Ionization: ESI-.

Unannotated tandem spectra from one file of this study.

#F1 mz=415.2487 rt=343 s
strong (>30%): 415.2486

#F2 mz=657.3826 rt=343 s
strong (>30%): 61.9880
medium (5-30%): 657.3839
weak (<5%): 594.3887

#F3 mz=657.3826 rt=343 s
strong (>30%): 61.9881
medium (5-30%): 657.3833
weak (<5%): 594.3873

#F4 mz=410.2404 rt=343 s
strong (>30%): 410.2404 407.2438

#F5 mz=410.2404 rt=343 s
strong (>30%): 410.2411
medium (5-30%): 87.0563 182.1299 115.0876
weak (<5%): 140.0827 281.1979 197.1043 165.1033 129.1033 225.1357 215.1149

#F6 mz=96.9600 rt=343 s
strong (>30%): 96.9600

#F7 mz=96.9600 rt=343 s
strong (>30%): 96.9602
weak (<5%): 79.9574

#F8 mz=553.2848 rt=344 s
strong (>30%): 553.2846

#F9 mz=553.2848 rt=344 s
strong (>30%): 265.1478 553.2855
medium (5-30%): 96.9601

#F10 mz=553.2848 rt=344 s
strong (>30%): 265.1481 553.2855
medium (5-30%): 96.9601

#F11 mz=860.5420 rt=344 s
strong (>30%): 96.9601 265.1481

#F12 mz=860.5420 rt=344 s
strong (>30%): 96.9601 265.1481
